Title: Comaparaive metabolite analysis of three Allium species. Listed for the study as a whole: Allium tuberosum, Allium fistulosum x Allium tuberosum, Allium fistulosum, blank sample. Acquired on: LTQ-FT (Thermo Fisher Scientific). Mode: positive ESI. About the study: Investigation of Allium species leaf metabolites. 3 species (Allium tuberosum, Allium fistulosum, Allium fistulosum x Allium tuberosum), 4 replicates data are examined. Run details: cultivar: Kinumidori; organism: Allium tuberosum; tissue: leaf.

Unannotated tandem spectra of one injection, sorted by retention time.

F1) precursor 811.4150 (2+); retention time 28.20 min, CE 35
# Ion m/z  I(rel)
736.5790  100
680.0943  52
737.4688  21
788.1276  20
1164.5839  17
722.6248  11
680.9791  11
1165.5284  10
1065.5281  9
793.5995  8
665.8449  8
666.6011  7
801.9217  6
1221.5591  6

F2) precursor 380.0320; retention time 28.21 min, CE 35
# Ion m/z  I(rel)
311.9062  100
339.0685  1

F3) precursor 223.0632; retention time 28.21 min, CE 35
# Ion m/z  I(rel)
207.0491  100
209.0813  8

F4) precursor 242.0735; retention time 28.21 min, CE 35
# Ion m/z  I(rel)
201.0166  100
204.0783  75
206.0470  48
224.1826  47
223.2218  35
197.2073  33
186.0984  26
171.9690  24
213.0332  24
200.0772  24
169.9753  23
181.8684  22
225.0950  19
214.1644  19

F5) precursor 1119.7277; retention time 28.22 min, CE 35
# Ion m/z  I(rel)
1086.9215  100
1043.9624  82
1102.3975  69
837.3318  60
1064.3889  47
926.2817  46
473.3659  42
756.3881  40
657.5479  31
1063.5732  31
513.2970  18
982.2290  15

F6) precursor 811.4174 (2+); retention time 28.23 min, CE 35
# Ion m/z  I(rel)
736.6020  100
679.8691  36
680.6827  32
737.5750  25
788.1606  19
1164.6038  17
722.6388  14
1165.5896  10
793.1938  9
665.8146  9
1065.5452  9
666.5896  6
727.7034  6
1221.5598  6

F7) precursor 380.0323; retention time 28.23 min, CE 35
# Ion m/z  I(rel)
311.9692  100
311.0193  11
310.0182  3
339.0570  1

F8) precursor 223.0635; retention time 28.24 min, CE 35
# Ion m/z  I(rel)
207.0576  100
209.0371  7

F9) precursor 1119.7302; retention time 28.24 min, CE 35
# Ion m/z  I(rel)
837.9797  100
928.6949  69
994.5441  61
801.2820  56
1058.8099  51
1100.8474  49
1102.5244  40
339.2189  32
544.9241  23
1087.2649  16

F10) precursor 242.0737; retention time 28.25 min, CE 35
# Ion m/z  I(rel)
224.0267  100
213.9433  58
170.0677  45
205.8646  39
201.0190  39
208.2105  38
197.9623  35
233.1273  34
203.8494  31
174.0916  29
226.1806  27
184.8991  25
199.9452  23
199.0828  23

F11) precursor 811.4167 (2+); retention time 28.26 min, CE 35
# Ion m/z  I(rel)
736.2866  100
736.9234  89
680.1039  71
788.1552  35
737.6374  28
1164.4846  25
722.6825  22
666.1044  22
681.0329  19
1165.5371  15
793.1918  13
1221.6444  13
801.6949  12
1065.4871  12

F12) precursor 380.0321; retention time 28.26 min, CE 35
# Ion m/z  I(rel)
311.8906  100
309.9872  2
339.1212  1

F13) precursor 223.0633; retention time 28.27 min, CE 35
# Ion m/z  I(rel)
207.0585  100
209.0400  7

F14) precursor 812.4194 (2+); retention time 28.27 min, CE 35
# Ion m/z  I(rel)
737.3666  100
681.2152  52
738.0355  41
736.7464  39
680.3383  35
788.9422  23
1166.5455  19
723.5970  17
802.7659  13
794.7347  12
789.5648  12
1165.5569  12
666.2893  11
667.0447  10

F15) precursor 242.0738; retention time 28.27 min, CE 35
# Ion m/z  I(rel)
233.1399  100
224.0864  86
201.0680  55
197.9714  36
199.0493  29
214.0970  28
203.9217  26
98.0321  25
157.1966  25
193.9300  24
225.1603  21
234.2436  19
206.0536  16
228.9854  16

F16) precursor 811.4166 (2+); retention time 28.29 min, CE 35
# Ion m/z  I(rel)
737.0475  100
736.2990  93
679.8519  54
680.5644  45
788.1544  34
1164.5333  27
666.0232  21
1165.4835  18
722.4402  13
793.2551  12
723.0874  11
1065.5325  11
801.7502  10
1221.6293  9

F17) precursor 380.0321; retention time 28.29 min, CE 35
# Ion m/z  I(rel)
311.8913  100
339.0997  1

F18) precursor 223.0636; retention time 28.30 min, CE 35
# Ion m/z  I(rel)
207.0415  100
209.0860  7

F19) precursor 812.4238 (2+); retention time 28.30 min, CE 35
# Ion m/z  I(rel)
737.3969  100
681.0086  57
736.7516  45
738.0498  35
789.0674  30
680.1790  25
1166.5793  20
1165.5305  15
802.7420  15
667.0203  14
723.6277  12
722.9109  11
1223.6433  9
666.1679  9

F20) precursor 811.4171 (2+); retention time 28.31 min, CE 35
# Ion m/z  I(rel)
736.3607  100
737.0643  89
679.8743  47
680.5374  37
788.0910  31
1164.5562  23
666.0949  22
793.2286  16
1165.5841  15
1221.6348  13
723.1589  13
1065.4968  11
801.6838  10
722.4612  10

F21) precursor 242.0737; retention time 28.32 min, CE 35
# Ion m/z  I(rel)
224.1408  100
214.1258  71
223.1442  69
206.0566  63
156.9687  61
201.0325  61
197.9309  55
199.8778  49
116.0686  41
175.9668  40
185.1819  33
171.1037  32
182.0600  29
204.0117  28

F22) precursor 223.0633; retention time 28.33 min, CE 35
# Ion m/z  I(rel)
207.0517  100
209.0193  7

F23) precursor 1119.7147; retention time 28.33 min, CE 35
# Ion m/z  I(rel)
1100.8164  100
844.6616  81
931.4054  49
695.9091  43
727.7292  42
710.1105  27
935.3885  27
576.7229  26
1039.7272  16
957.1797  9
883.1416  9

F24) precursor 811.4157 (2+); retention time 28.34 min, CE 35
# Ion m/z  I(rel)
737.0420  100
736.3095  87
680.0933  62
788.1284  32
1164.5150  23
722.6162  20
666.0744  15
1165.5879  14
680.9970  13
793.6286  13
1065.5066  11
1221.5615  10
801.7203  10
728.2344  7

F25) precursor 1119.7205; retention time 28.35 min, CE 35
# Ion m/z  I(rel)
939.0736  100
1087.2900  89
1020.0059  80
1101.4751  64
818.5747  55
927.8561  38
637.6350  29
837.6273  26
759.6593  25
1091.7617  25
940.4885  17

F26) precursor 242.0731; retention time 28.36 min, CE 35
# Ion m/z  I(rel)
224.1173  100
200.9946  91
234.9201  82
198.2465  72
212.0683  54
223.0271  48
219.1015  46
170.0754  45
204.1648  44
225.0094  42
218.1296  39
210.1479  34
213.9159  33
176.0635  27

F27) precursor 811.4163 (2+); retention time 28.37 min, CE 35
# Ion m/z  I(rel)
736.5688  100
680.5082  32
679.8421  26
737.4839  18
1164.6163  16
788.6392  14
787.8606  10
1165.5781  10
723.0724  9
666.5228  9
665.8202  8
1065.4806  8
722.3973  8
801.8320  7

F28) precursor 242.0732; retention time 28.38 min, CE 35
# Ion m/z  I(rel)
224.1656  100
214.0794  80
204.1168  53
205.9479  46
201.0134  34
212.0362  29
170.0954  25
199.2428  21
169.1030  20
168.0675  17
226.2740  16
227.2755  15
229.8306  15
200.0936  15

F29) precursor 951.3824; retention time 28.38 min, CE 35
# Ion m/z  I(rel)
919.2968  100
757.2120  24
796.2678  9
828.2429  7
721.3394  6
739.3896  4
901.3368  3
775.1683  2
933.3179  1
782.3002  1
883.2071  1
789.3034  1

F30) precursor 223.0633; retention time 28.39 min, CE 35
# Ion m/z  I(rel)
207.0564  100
208.9633  7
149.1332  2

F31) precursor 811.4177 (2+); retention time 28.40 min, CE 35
# Ion m/z  I(rel)
736.5901  100
680.5204  30
679.7994  28
737.5075  17
1164.5483  17
788.0671  16
1165.5537  10
665.8804  9
722.4612  8
1065.4786  7
666.5144  7
723.1248  7
801.7914  6
793.1507  5

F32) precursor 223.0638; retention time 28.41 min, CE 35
# Ion m/z  I(rel)
207.0860  100
208.9866  7
149.0808  2

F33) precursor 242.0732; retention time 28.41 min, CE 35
# Ion m/z  I(rel)
199.0564  100
224.0356  74
201.0227  70
198.1110  46
234.8256  40
232.8658  35
212.2133  28
204.0340  26
196.2110  24
173.1602  20
170.2037  19
160.0482  17
206.1452  16
213.9851  15

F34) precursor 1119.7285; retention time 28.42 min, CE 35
# Ion m/z  I(rel)
1081.5269  100
1029.2222  37
824.8303  29
1076.6835  24
933.8082  24
581.7622  18
855.2104  18
1089.2601  16
647.5355  9
770.5527  9
1101.3557  8
811.8018  5

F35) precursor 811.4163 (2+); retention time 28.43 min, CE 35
# Ion m/z  I(rel)
736.3203  100
737.0048  99
680.0908  82
788.1378  29
1164.4946  24
666.0701  24
722.6398  18
1165.5365  17
793.1461  14
1065.4603  12
681.0776  12
1221.6498  12
801.6782  10
728.1511  8

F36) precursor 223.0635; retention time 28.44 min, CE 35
# Ion m/z  I(rel)
207.0191  100
209.0116  7
149.1097  1

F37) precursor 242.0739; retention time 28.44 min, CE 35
# Ion m/z  I(rel)
201.1455  100
224.0246  87
203.9587  53
205.9994  52
233.2533  33
186.1326  32
225.2454  30
223.1036  28
227.1979  27
199.1272  25
212.0739  20
172.0617  18
214.1031  18
116.0012  15

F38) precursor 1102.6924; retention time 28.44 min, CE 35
# Ion m/z  I(rel)
665.2394  100
666.3414  88
1084.5669  36
647.2799  30
486.2942  26
648.2681  22
485.3378  22
1044.5793  18
892.5055  15
1043.7507  10
1083.8232  10
893.4425  9
607.2999  9
970.7905  6

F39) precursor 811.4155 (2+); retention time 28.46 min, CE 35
# Ion m/z  I(rel)
737.0145  100
736.2972  96
680.5151  48
679.8334  43
788.1723  32
1164.5469  29
722.6158  23
1165.5131  16
665.8620  14
793.5950  13
1065.4744  13
666.5114  12
801.6887  10
1221.5945  9

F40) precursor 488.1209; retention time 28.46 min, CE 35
# Ion m/z  I(rel)
222.9686  100
149.0419  39
446.8885  18
400.0709  15
472.0445  14
470.1879  11
441.8839  10
266.1593  7
401.0514  6
470.9093  6
399.0434  5
434.8534  5
398.2693  5
442.7082  5

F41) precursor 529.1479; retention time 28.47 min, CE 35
# Ion m/z  I(rel)
443.0070  100
469.9596  77
511.1002  52
485.1605  50
424.0045  41
487.8378  36
456.7259  34
512.7991  31
469.3391  27
385.1111  25
492.9420  21
438.9659  21
415.3965  18
448.1340  15

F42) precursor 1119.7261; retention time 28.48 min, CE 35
# Ion m/z  I(rel)
617.1405  100
958.4034  85
679.6949  52
517.6253  40
610.1516  40
982.1266  23
665.2600  22

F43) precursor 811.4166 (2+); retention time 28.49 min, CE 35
# Ion m/z  I(rel)
736.3066  100
736.9152  90
680.0777  86
1164.5258  30
737.5543  28
722.6384  24
666.0634  23
787.9013  20
788.6166  18
1165.5283  18
681.0035  17
1065.4565  14
1221.5973  13
793.0635  12

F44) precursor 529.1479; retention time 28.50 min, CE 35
# Ion m/z  I(rel)
469.5377  100
423.9754  73
487.9952  60
464.7635  60
441.9550  52
456.8052  50
511.1100  49
443.3273  41
485.0113  29
483.1249  26
487.2512  19
509.9808  17
281.2643  16
470.2101  15

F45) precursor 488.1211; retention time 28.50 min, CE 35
# Ion m/z  I(rel)
223.0168  100
149.0609  47
470.2632  19
472.0701  16
400.1476  16
447.0533  15
442.0501  11
399.1660  8
469.4437  8
205.0179  7
266.2001  7
265.0613  7
434.6666  4
441.3860  4

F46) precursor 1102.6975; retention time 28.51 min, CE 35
# Ion m/z  I(rel)
666.3341  100
665.1716  96
1044.5295  33
1084.7223  31
647.2756  29
648.3624  25
485.2948  22
486.2706  22
1083.7495  16
893.2860  10
971.5735  10
608.2822  9
487.3311  9
892.3550  9

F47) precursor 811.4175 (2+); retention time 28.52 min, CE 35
# Ion m/z  I(rel)
736.5719  100
680.1150  48
737.4788  18
788.1662  16
1164.5541  16
666.1140  14
681.0568  10
1165.5359  10
723.1081  8
722.4117  7
1221.5033  7
801.7923  7
793.2208  6
1065.4963  6

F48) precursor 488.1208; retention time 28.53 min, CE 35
# Ion m/z  I(rel)
222.9385  100
149.1115  43
469.9551  33
472.0964  13
204.8816  10
400.1406  9
434.3801  8
442.0390  5
399.1453  5
471.1832  5
446.9736  5
265.0510  5
266.2824  4
444.1153  3

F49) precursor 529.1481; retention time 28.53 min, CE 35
# Ion m/z  I(rel)
469.4721  100
464.8749  99
511.1919  69
423.9591  59
442.0239  49
487.8420  46
470.0912  39
485.1414  37
514.0932  34
482.9926  34
512.9756  29
456.7701  24
439.4291  23
493.1716  22

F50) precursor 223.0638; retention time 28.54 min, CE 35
# Ion m/z  I(rel)
207.0459  100
209.1002  8
149.0959  2

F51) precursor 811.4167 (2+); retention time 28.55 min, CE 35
# Ion m/z  I(rel)
736.6078  100
680.1185  42
788.0964  15
1164.5099  15
737.5408  15
722.7109  12
1165.5725  9
666.5460  7
681.0682  7
793.1900  7
665.7824  6
1221.5974  5
801.7032  5
1065.3921  5

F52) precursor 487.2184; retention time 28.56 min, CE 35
# Ion m/z  I(rel)
469.0725  100
399.1035  21
471.0604  20
451.1689  13
412.9685  12
265.1189  7
430.9557  5
450.5409  5
432.9929  5
377.1058  4
325.0560  4
249.0247  4
400.0228  4
239.2178  3

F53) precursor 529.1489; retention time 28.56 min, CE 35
# Ion m/z  I(rel)
510.9877  100
469.8731  69
487.8840  64
514.0007  63
464.9544  54
469.2073  54
493.0402  51
442.8385  41
441.9286  41
486.1209  35
424.1974  34
485.1445  31
512.8217  23
507.9462  22

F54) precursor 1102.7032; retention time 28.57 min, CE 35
# Ion m/z  I(rel)
665.2335  100
666.2740  76
1084.6128  36
647.2554  27
648.2888  26
1044.5193  25
486.2166  24
485.2350  18
1083.7380  16
607.3563  13
892.2924  12
893.4342  9
504.2582  8
989.5146  8

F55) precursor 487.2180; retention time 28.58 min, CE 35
# Ion m/z  I(rel)
469.0452  100
413.0758  17
451.1515  16
471.0678  14
399.1138  10
433.0579  8
431.0193  8
265.1818  5
472.0509  4
400.1036  4
263.0172  3
255.2332  2
450.4410  2
189.1642  2

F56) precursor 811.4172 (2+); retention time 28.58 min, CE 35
# Ion m/z  I(rel)
736.5723  100
680.5472  31
679.8493  26
1164.6047  19
788.1657  18
737.6422  13
722.5933  12
666.0940  12
1165.5616  10
1065.5007  8
793.1851  6
1221.5160  6
801.7817  6
1222.5487  5

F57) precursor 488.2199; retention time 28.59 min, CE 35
# Ion m/z  I(rel)
222.9897  100
470.0680  49
149.0435  45
472.0171  21
469.4244  20
400.0676  19
442.0009  13
414.1135  12
451.9366  9
446.9299  9
401.1505  7
205.1532  5
456.1608  5
434.1267  5

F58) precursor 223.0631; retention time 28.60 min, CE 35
# Ion m/z  I(rel)
207.0712  100
208.9839  6

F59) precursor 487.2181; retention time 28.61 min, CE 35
# Ion m/z  I(rel)
468.9651  100
451.0399  21
399.0883  21
470.9979  16
413.0058  13
265.0926  8
433.0616  7
430.9062  6
262.9610  5
239.2449  4
472.0617  4
377.1678  4
249.1581  3
407.1035  3

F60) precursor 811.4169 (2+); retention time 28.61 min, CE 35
# Ion m/z  I(rel)
737.0516  100
736.3116  89
680.1048  88
1164.4954  23
788.0853  22
666.0585  20
722.6301  17
1165.5760  16
1065.4189  15
681.1688  14
793.2269  13
727.9932  10
737.9478  9
801.6625  8
